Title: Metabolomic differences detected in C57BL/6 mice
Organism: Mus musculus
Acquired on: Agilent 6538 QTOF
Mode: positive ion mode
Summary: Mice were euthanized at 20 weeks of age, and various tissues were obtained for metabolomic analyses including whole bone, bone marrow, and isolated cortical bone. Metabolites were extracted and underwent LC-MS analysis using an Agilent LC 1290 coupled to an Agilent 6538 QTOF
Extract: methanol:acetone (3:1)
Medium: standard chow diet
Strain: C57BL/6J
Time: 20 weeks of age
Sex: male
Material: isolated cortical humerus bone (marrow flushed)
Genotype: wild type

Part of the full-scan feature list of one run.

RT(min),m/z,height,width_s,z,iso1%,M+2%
9.24,153.486,2.1e3,10,-,-,-
9.24,147.476,2.0e3,12,-,-,-
9.24,167.503,1.8e3,7,-,-,-
9.24,394.027,1.4e3,8,-,-,-
9.27,312.021,2.2e3,8,-,-,-
9.27,365.067,1.8e3,10,-,-,-
9.27,193.928,1.8e3,14,-,-,-
9.27,182.958,1.7e3,5,-,-,-
9.31,104.954,1.9e3,23,-,-,-
9.31,305.154,1.6e3,10,-,-,-
9.31,186.100,1.5e3,11,-,-,-
9.31,133.076,1.4e3,25,-,-,-
9.33,574.990,1.7e3,18,-,-,-
9.36,231.900,2.0e3,12,-,-,-
9.38,241.877,1.8e3,71,-,-,-
9.40,143.995,3.9e3,84,-,-,-
9.40,163.966,1.7e3,65,-,-,-
9.43,120.964,5.0e3,30,-,-,-
9.43,134.887,3.5e3,31,-,-,-
9.43,160.982,2.9e3,324,-,-,-
9.43,114.088,1.6e3,50,-,-,-
9.43,158.946,1.5e3,15,-,-,-
9.45,124.963,8.1e3,125,-,-,-
9.45,112.109,1.7e3,14,-,-,-
9.47,305.148,1.7e3,19,-,-,-
9.47,132.899,1.6e3,15,-,-,-
9.49,102.127,5.2e3,84,-,-,-
9.52,107.070,1.5e3,23,-,-,-
9.54,123.962,4.4e3,8,-,-,-
9.54,206.050,1.9e3,23,-,-,-
9.54,200.852,1.7e3,162,-,-,-
9.54,133.072,1.6e3,7,-,-,-
9.56,231.900,2.0e3,10,-,-,-
9.58,193.923,2.2e3,30,-,-,-
9.61,242.126,1.5e3,23,-,-,-
9.63,193.928,1.7e3,11,-,-,-
9.65,111.940,4.4e3,49,-,-,-
9.65,134.891,3.6e3,45,-,-,-
9.65,128.948,2.3e3,20,-,-,-
9.67,204.889,1.7e3,16,-,-,-
9.70,112.954,7.5e3,83,-,-,-
9.72,166.128,2.4e3,79,-,-,-
9.72,305.154,1.9e3,71,-,-,-
9.72,213.881,1.5e3,19,-,-,-
9.72,285.089,1.4e3,11,-,-,-
9.74,107.947,4.2e3,12,-,-,-
9.74,217.103,3.8e3,16,-,-,-
9.77,198.125,1.8e3,16,-,-,-
9.77,349.176,1.5e3,29,-,-,-
9.81,217.097,4.5e3,26,-,-,-
9.83,236.851,1.7e3,208,-,-,-
9.88,205.905,2.1e3,119,-,-,-
9.90,285.276,1.6e3,16,-,-,-
9.92,120.968,4.7e3,18,-,-,-
9.92,107.965,4.5e3,22,-,-,-
9.92,115.956,3.3e3,26,-,-,-
9.92,148.110,2.4e3,26,-,-,-
9.92,220.880,1.8e3,10,-,-,-
9.92,213.881,1.5e3,10,-,-,-
9.95,193.923,2.1e3,14,-,-,-
9.95,112.109,1.9e3,20,-,-,-
9.97,153.064,1.6e3,11,-,-,-
10.02,166.133,1.6e3,11,-,-,-
10.04,295.147,1.9e3,49,-,-,-
10.06,137.106,4.1e3,14,-,-,-
10.06,126.097,1.9e3,11,-,-,-
10.06,130.155,1.7e3,12,-,-,-
10.08,126.961,4.0e3,71,-,-,-
10.11,139.104,2.3e3,18,-,-,-
10.11,126.101,1.6e3,15,-,-,-
10.13,201.883,2.0e3,60,-,-,-
10.13,172.856,1.5e3,8,-,-,-
10.15,217.103,3.6e3,27,-,-,-
10.17,226.948,2.0e3,99,-,-,-
10.17,285.271,1.9e3,31,-,-,-
10.17,144.923,1.5e3,33,-,-,-
10.20,128.948,1.8e3,18,-,-,-
10.20,285.276,1.6e3,23,-,-,-
10.20,153.064,1.5e3,14,-,-,-
10.22,112.109,1.9e3,14,-,-,-
10.22,158.959,1.5e3,22,-,-,-
10.29,120.964,4.4e3,20,-,-,-
10.33,124.959,6.2e3,12,-,-,-
10.33,205.905,2.1e3,25,-,-,-
10.38,137.102,4.6e3,31,-,-,-
10.38,161.977,1.5e3,56,-,-,-
10.45,107.947,4.2e3,35,-,-,-
10.45,115.956,3.1e3,19,-,-,-
10.45,172.861,2.4e3,14,-,-,-
10.49,288.918,1.8e3,200,-,-,-
10.49,283.014,1.7e3,80,-,-,-
10.51,217.097,4.5e3,71,1,18,-
10.58,231.905,2.9e3,60,-,-,-
10.58,353.263,1.4e3,26,-,-,-
10.65,130.084,1.7e3,25,-,-,-
10.65,161.101,1.6e3,65,-,-,-
10.67,256.902,1.4e3,101,-,-,-
10.74,162.916,2.5e3,138,-,-,-
10.74,305.148,1.7e3,20,-,-,-
10.74,111.073,1.6e3,19,-,-,-
10.76,112.109,1.5e3,19,-,-,-
10.79,120.964,3.7e3,26,-,-,-
10.79,295.147,2.0e3,172,-,-,-
10.79,285.276,1.7e3,20,-,-,-
10.79,198.121,1.5e3,7,-,-,-
10.86,212.140,2.4e3,65,-,-,-
10.86,186.100,2.3e3,46,-,-,-
10.88,172.861,1.4e3,22,-,-,-
10.90,139.100,1.7e3,11,-,-,-
10.92,134.891,2.2e3,27,-,-,-
10.95,125.984,2.4e3,64,-,-,-
10.95,128.948,2.2e3,14,-,-,-
10.95,213.886,1.5e3,34,-,-,-
10.97,120.968,4.3e3,14,-,-,-
10.97,168.106,1.6e3,12,-,-,-
10.99,142.974,4.2e3,124,-,-,-
10.99,115.956,3.3e3,16,-,-,-
11.01,137.962,3.3e3,14,-,-,-
11.01,305.148,1.9e3,12,-,-,-
11.01,130.155,1.5e3,29,-,-,-
11.06,164.925,2.1e3,31,-,-,-
11.08,170.069,5.8e3,12,-,-,-
11.08,262.918,1.9e3,34,-,-,-
11.11,185.095,7.8e3,14,-,-,-
11.11,229.085,3.9e3,15,-,-,-
11.13,114.914,3.0e3,34,-,-,-
11.15,111.943,2.3e3,20,-,-,-
11.15,220.880,1.6e3,23,-,-,-
11.17,102.127,2.9e3,23,-,-,-
11.20,205.905,2.5e3,155,-,-,-
11.22,231.900,2.9e3,27,-,-,-
11.22,305.154,1.6e3,50,-,-,-
11.22,130.084,1.4e3,29,-,-,-
11.24,137.958,3.6e3,5,-,-,-
11.24,220.875,1.5e3,8,-,-,-
11.24,245.095,1.5e3,15,-,-,-
11.26,111.940,2.8e3,25,-,-,-
11.31,156.887,7.4e3,244,-,-,-
11.33,248.893,2.1e3,105,-,-,-
11.35,134.891,2.0e3,29,-,-,-
11.35,170.087,1.6e3,30,-,-,-
11.35,128.948,1.5e3,15,-,-,-
11.40,226.152,1.5e3,18,-,-,-
11.45,226.948,2.2e3,104,-,-,-
11.45,158.959,1.6e3,11,-,-,-
11.49,120.964,3.7e3,61,-,-,-
11.54,285.271,1.7e3,34,-,-,-
11.60,193.928,1.7e3,15,-,-,-
11.60,353.256,1.6e3,14,-,-,-
11.65,111.943,2.4e3,19,-,-,-
11.67,102.127,2.9e3,18,-,-,-
11.70,305.148,1.9e3,15,-,-,-
11.70,116.102,1.4e3,11,-,-,-
11.74,231.905,2.3e3,18,-,-,-
11.74,126.961,2.1e3,30,-,-,-
11.74,198.121,1.5e3,8,-,-,-
11.76,184.883,3.8e3,200,-,-,-
11.79,114.914,2.7e3,16,-,-,-
11.79,120.968,2.6e3,44,-,-,-
11.79,111.940,2.5e3,50,-,-,-
11.83,110.941,2.3e3,112,-,-,-
11.83,134.887,1.9e3,15,-,-,-
11.83,285.276,1.7e3,12,-,-,-
11.83,256.902,1.5e3,63,-,-,-
11.85,114.955,2.5e3,7,-,-,-
11.85,143.991,2.0e3,14,-,-,-
11.85,130.155,1.8e3,67,-,-,-
11.90,137.106,4.1e3,59,-,-,-
11.90,115.956,2.8e3,64,-,-,-
11.90,305.154,2.1e3,23,-,-,-
11.95,220.875,1.5e3,12,-,-,-
11.99,143.995,2.1e3,8,-,-,-
12.01,217.097,3.9e3,27,-,-,-
12.01,126.965,1.9e3,10,-,-,-
12.06,114.914,2.2e3,18,-,-,-
12.15,231.905,2.3e3,37,-,-,-
12.17,138.097,1.2e4,119,-,-,-
12.17,285.271,1.7e3,22,-,-,-
12.22,102.127,2.5e3,19,-,-,-
12.22,305.148,1.5e3,7,-,-,-
12.24,1259.933,1.4e3,79,-,-,-
12.31,126.961,2.8e3,29,-,-,-
12.31,148.110,2.0e3,74,-,-,-
12.33,305.154,1.4e3,12,-,-,-
12.33,175.118,1.4e3,46,-,-,-
12.38,102.123,2.2e3,20,-,-,-
12.44,123.962,3.1e3,35,-,-,-
12.47,305.148,1.9e3,27,-,-,-
12.51,137.962,3.5e3,121,-,-,-
12.51,120.964,2.6e3,18,-,-,-
12.56,198.121,1.9e3,14,-,-,-
12.63,200.852,1.4e3,22,-,-,-
12.65,137.958,2.6e3,27,-,-,-
12.67,139.104,1.7e3,19,-,-,-
12.74,353.263,1.5e3,40,-,-,-
12.76,285.271,2.1e3,12,1,26,-
12.79,102.123,2.4e3,10,-,-,-
12.79,285.276,1.8e3,41,-,-,-
12.81,116.928,1.5e3,23,-,-,-
12.83,111.943,2.1e3,12,-,-,-
